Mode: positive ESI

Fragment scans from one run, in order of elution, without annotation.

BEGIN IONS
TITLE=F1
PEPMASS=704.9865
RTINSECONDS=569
203.0558 21
247.8359 10
283.2626 11
489.3022 11
701.8057 11
702.0079 10
702.1249 11
702.5090 22
703.0179 9
704.9864 100
END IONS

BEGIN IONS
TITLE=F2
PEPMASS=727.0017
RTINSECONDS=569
99.0807 14
283.2637 16
389.2402 18
490.3228 13
685.4368 22
724.0388 32
724.5059 24
725.0032 15
725.4436 16
727.0074 100
END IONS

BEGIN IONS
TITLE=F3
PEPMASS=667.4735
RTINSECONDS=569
117.0956 40
273.0930 40
273.1874 45
283.2620 54
286.1883 36
561.3889 37
664.4708 45
665.4423 100
665.5040 53
665.5371 72
END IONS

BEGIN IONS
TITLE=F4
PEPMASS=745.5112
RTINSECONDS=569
82.0685 20
137.1060 32
283.2624 36
460.8012 23
563.3782 23
662.1129 22
742.0250 100
742.5258 82
743.5524 23
743.5955 28
END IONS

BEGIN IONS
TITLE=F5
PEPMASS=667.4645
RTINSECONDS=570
108.0879 14
157.1212 16
242.1907 17
293.8734 20
335.2233 15
467.3132 18
474.9189 14
664.5840 16
665.4357 19
667.4566 100
END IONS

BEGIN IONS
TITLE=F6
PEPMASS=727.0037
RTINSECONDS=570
81.0294 16
175.1331 23
247.8314 14
283.2587 13
505.3413 18
679.4387 13
724.0305 19
724.1803 16
724.5305 19
727.0038 100
END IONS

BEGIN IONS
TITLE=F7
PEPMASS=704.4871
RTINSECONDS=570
175.1332 18
273.1825 10
281.2001 9
283.2663 11
471.2981 9
649.4362 10
701.8041 20
702.0044 20
702.5129 23
704.4872 100
END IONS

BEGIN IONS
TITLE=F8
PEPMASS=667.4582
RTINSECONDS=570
102.0640 24
137.1050 25
206.1331 25
207.1293 20
267.1805 20
383.1451 23
420.3028 19
428.2955 19
665.4424 35
667.4545 100
END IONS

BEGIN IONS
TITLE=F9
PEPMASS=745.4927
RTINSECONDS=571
117.0904 24
314.7729 14
608.4178 17
660.9603 13
741.5270 40
742.0251 100
742.5258 35
743.5281 32
743.6056 16
745.4989 68
END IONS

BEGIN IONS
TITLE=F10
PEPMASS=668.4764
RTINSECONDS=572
117.0894 9
215.1521 10
273.1849 13
283.2676 13
665.3976 9
665.4398 16
666.4406 11
666.5016 10
666.7782 14
668.4724 100
END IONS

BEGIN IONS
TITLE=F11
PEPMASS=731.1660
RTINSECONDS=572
175.1353 20
300.2222 18
315.7218 19
373.2458 18
415.9388 18
621.4114 25
728.0178 33
728.5141 20
729.4499 25
731.1592 100
END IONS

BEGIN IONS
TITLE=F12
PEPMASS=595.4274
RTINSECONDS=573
117.0948 8
233.1802 8
251.1232 8
258.8147 10
592.3785 10
593.3176 11
593.3618 13
593.4112 14
593.6004 13
595.4252 100
END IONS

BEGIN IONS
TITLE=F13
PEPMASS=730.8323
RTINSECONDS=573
117.0901 28
175.1330 36
202.0723 23
302.2174 28
686.4626 28
726.9985 100
727.4994 92
727.9902 23
728.4741 33
730.8340 90
END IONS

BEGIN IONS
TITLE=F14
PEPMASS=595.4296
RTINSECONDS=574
121.0957 6
310.3125 7
311.3201 9
334.8937 6
425.8963 6
467.2941 6
565.2098 9
592.6505 7
593.4763 8
595.4251 100
END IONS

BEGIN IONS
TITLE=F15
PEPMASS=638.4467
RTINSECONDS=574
81.0287 8
108.0843 7
283.2646 13
497.3790 12
501.0376 7
601.1221 7
635.1796 8
635.4169 20
636.4318 14
638.4438 100
END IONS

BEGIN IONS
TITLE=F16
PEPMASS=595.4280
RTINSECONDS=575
117.0794 3
175.1181 4
216.1473 4
227.1791 3
233.1823 4
235.1938 3
367.3453 4
592.6096 6
593.4077 4
595.4283 100
END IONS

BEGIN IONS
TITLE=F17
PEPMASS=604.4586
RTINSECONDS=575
176.0705 12
189.0678 13
204.0633 17
250.0703 46
268.0854 18
362.1964 62
380.2014 22
474.3240 47
602.5067 22
604.4568 100
END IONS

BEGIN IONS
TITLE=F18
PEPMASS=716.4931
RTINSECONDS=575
166.1238 18
215.1489 20
273.1937 34
320.8842 20
412.9463 25
487.3418 32
713.0230 19
713.4723 29
713.5798 19
716.4878 100
END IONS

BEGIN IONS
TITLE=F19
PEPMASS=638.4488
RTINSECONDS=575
275.1709 10
283.2567 19
303.7248 8
415.2930 22
461.4435 8
598.1124 8
635.1758 10
635.9788 11
636.4601 21
638.4500 100
END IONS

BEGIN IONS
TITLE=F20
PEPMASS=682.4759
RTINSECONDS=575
117.0913 57
483.7809 37
580.3828 41
671.6850 46
673.6309 39
679.4565 82
679.5588 46
679.9882 100
680.5013 96
680.9671 48
END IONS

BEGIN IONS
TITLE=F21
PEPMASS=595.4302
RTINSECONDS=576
85.0676 3
117.0949 4
199.2045 3
311.3123 3
355.0941 4
522.3218 4
592.4113 4
593.4151 4
593.7162 3
595.4271 100
END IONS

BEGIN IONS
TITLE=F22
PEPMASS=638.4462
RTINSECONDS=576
177.1141 9
206.9505 7
283.2556 13
285.2067 8
603.3980 8
635.4312 8
635.9829 8
636.3905 8
636.4627 14
638.4479 100
END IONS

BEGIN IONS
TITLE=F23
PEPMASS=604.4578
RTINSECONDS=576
188.0667 16
204.0684 16
250.0748 29
251.0707 19
268.0829 15
362.1966 51
474.3240 21
601.3976 31
601.4520 22
604.4586 100
END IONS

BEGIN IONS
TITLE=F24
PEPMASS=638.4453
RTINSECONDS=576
191.1343 5
283.2628 9
634.9617 5
635.3450 5
635.4315 5
635.5177 10
635.9908 7
636.3340 6
636.4568 7
638.4488 100
END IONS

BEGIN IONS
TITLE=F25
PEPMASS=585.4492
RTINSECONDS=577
81.0335 23
117.0861 15
273.1820 10
331.9613 12
530.3975 14
582.4741 12
582.7065 10
583.3336 10
583.4841 20
585.4499 100
END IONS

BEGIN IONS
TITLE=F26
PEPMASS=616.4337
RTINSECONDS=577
245.9395 62
290.9270 36
351.9621 41
393.9679 42
413.9796 53
475.9984 39
477.9908 35
540.0012 100
558.0247 56
616.4326 83
END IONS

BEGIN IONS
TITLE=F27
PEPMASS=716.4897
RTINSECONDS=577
173.0785 16
195.1472 13
293.2173 16
375.9502 15
383.9998 11
431.2829 10
526.3618 9
663.9629 11
713.5049 13
716.4873 100
END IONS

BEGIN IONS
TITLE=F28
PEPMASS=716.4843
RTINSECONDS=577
117.0882 7
166.1353 8
195.1505 9
235.1581 8
244.1668 8
256.1216 7
430.9464 7
680.4567 9
713.5841 8
716.4868 100
END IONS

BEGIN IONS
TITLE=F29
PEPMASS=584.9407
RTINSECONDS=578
154.9658 55
169.0251 59
173.0148 57
187.1480 59
227.1792 59
257.2471 59
313.2815 55
538.9486 55
557.9555 55
582.4852 100
END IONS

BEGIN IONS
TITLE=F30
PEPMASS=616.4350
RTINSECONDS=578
243.9410 37
245.9341 58
246.9208 37
289.9459 33
309.9528 22
373.9582 22
475.9918 24
540.0052 44
558.0084 34
616.4350 100
END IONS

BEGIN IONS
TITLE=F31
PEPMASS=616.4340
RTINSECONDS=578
212.9149 11
245.9358 14
247.9381 14
254.9287 17
393.9647 16
477.9872 13
494.0099 12
540.0025 48
558.0155 19
616.4336 100
END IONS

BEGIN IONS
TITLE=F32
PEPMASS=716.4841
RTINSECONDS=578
87.0424 13
214.1383 9
273.1906 10
540.3613 10
695.7149 10
713.5636 29
714.1588 12
714.4830 13
714.8389 10
716.4872 100
END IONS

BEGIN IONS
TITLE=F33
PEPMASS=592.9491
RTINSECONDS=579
85.0971 39
161.1332 37
241.2371 37
297.2844 37
311.1625 40
421.1589 37
528.2468 40
590.4033 73
590.6023 100
591.3881 79
END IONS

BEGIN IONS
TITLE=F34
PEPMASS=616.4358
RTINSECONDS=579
245.9320 11
247.9303 16
283.2619 10
289.9448 9
291.9352 11
475.9870 9
477.9919 16
540.0070 24
558.0250 9
616.4359 100
END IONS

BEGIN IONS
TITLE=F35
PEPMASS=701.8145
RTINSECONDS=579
117.0904 40
155.0791 18
304.1706 18
385.3061 17
679.4651 26
681.9772 28
698.0062 63
698.5047 35
699.0100 25
701.8084 100
END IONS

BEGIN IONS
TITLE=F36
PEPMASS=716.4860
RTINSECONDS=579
81.0330 13
87.0463 15
152.0845 12
195.8043 12
264.7076 13
611.9115 14
706.2289 12
714.5627 15
714.6118 13
716.4876 100
END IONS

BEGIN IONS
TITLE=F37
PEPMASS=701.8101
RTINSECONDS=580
108.0880 9
117.0880 14
175.1328 21
184.8967 11
343.2263 13
389.2455 10
698.0057 18
698.5032 18
699.0054 8
701.8132 100
END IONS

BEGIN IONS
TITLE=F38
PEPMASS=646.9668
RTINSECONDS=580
108.0847 15
111.1139 12
114.0564 12
247.8473 14
312.8510 16
327.2533 15
616.4487 15
644.4433 30
645.4619 19
646.9705 100
END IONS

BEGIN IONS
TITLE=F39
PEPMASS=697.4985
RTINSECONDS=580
81.0289 21
87.0427 23
117.0950 23
174.0763 19
467.3001 20
679.4651 27
694.4844 30
695.0239 21
695.4368 22
697.4989 100
END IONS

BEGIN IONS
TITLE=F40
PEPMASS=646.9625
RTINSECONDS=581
175.1349 16
197.0863 12
329.2261 18
340.1383 15
362.2274 13
562.3705 14
643.4656 18
644.4782 14
645.1705 14
646.9626 100
END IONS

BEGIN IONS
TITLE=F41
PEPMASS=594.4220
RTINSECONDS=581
133.0855 10
277.1430 11
283.2580 15
339.2490 10
393.2914 11
454.3750 12
591.3772 11
591.9437 14
592.4955 11
594.4158 100
END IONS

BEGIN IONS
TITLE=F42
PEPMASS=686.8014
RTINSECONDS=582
89.0561 20
108.0821 16
117.0946 37
196.1398 24
564.4059 19
580.8989 17
619.7517 17
683.5404 26
684.9844 17
686.8029 100
END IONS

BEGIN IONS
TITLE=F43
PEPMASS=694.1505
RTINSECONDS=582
117.0902 100
157.1148 66
190.9027 100
247.8289 87
293.9363 74
390.2426 69
529.1962 62
690.8078 87
691.4935 62
692.1334 70
END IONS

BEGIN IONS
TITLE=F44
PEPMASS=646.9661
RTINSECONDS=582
173.0818 8
233.1747 9
307.1837 8
478.0217 8
599.4444 7
607.4926 8
644.4942 14
645.0558 7
645.4617 12
646.9685 100
END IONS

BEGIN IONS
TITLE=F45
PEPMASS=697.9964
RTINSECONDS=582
81.0310 22
101.0959 23
190.9009 26
277.1996 17
390.2552 19
616.4193 18
695.4609 19
696.0276 20
696.4915 45
697.9999 100
END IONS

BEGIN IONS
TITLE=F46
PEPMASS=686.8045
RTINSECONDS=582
115.0759 12
166.1306 17
242.1874 29
255.1660 16
283.2612 13
351.1960 12
621.4114 13
683.4706 17
683.5395 24
686.8016 100
END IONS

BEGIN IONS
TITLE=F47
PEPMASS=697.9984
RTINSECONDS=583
157.1213 12
190.9013 20
243.1597 13
286.8777 11
431.2812 15
487.9924 13
489.3143 10
695.4755 19
696.4893 13
698.0078 100
END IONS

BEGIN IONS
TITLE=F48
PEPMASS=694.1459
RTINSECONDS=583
166.1243 63
204.1445 56
228.1559 72
460.2950 59
461.3008 56
690.9668 100
691.4879 58
691.5193 61
692.4698 85
694.1398 87
END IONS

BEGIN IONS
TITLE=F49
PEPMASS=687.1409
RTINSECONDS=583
166.1295 12
228.8199 10
381.2399 9
505.4036 9
554.3719 16
612.4161 11
683.5385 16
684.7150 11
685.4304 47
687.1325 100
END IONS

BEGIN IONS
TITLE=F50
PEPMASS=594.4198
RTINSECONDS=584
177.1195 10
214.0801 8
284.2647 10
311.2900 8
358.2639 13
591.3351 11
591.3834 14
592.0762 9
592.4122 16
594.4164 100
END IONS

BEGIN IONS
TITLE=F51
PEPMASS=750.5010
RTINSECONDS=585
248.1669 15
321.1284 10
350.2331 10
476.3335 11
673.4362 9
747.5098 20
748.0161 19
748.5322 46
748.6821 15
750.5089 100
END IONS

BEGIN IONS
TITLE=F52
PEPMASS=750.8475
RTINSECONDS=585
108.0953 17
117.0918 18
402.1223 17
747.5247 33
748.0285 33
748.1461 23
748.5292 80
749.0270 100
749.1998 17
750.8425 39
END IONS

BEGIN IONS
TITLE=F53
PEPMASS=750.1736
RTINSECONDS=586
286.8661 9
311.2327 9
433.9567 11
438.7845 10
687.5496 9
747.5651 13
748.0392 9
748.2371 13
748.5287 100
750.1739 62
END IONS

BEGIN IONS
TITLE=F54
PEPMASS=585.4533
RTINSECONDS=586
166.0168 5
248.8574 5
257.2599 5
281.2990 4
558.0160 4
568.3720 5
583.3492 8
583.4399 4
583.6084 4
585.4496 100
END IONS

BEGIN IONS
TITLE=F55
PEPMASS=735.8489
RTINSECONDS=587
321.2088 32
380.2490 44
417.2755 29
423.2632 27
592.0927 36
732.0008 52
732.5926 33
733.5020 100
733.6636 31
734.0134 76
END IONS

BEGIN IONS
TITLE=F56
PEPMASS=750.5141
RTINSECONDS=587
108.0823 12
215.1501 13
458.1927 12
746.6987 12
747.5246 21
748.0330 17
748.5322 92
748.5926 17
748.6904 11
750.5082 100
END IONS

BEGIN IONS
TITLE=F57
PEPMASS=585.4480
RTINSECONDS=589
117.9574 2
196.1377 3
252.0789 2
306.8653 2
359.7509 2
529.3887 2
582.4766 2
583.3919 3
583.4593 3
585.4506 100
END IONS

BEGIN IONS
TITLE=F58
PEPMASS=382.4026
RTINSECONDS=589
173.0781 4
181.1218 3
195.0998 3
223.0871 3
238.0744 4
251.0918 5
316.9446 4
347.9916 4
380.1753 3
382.4043 100
END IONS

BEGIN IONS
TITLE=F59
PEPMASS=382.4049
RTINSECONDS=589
80.9485 3
123.0832 2
137.0592 2
193.2019 2
196.0696 2
210.0955 2
217.0621 2
253.1030 3
268.8632 2
382.4036 100
END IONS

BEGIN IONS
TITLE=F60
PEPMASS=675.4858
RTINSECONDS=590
81.0272 8
196.1389 7
244.1707 8
249.2004 8
447.8274 7
496.3289 7
575.4020 9
673.0030 9
673.4563 19
675.4886 100
END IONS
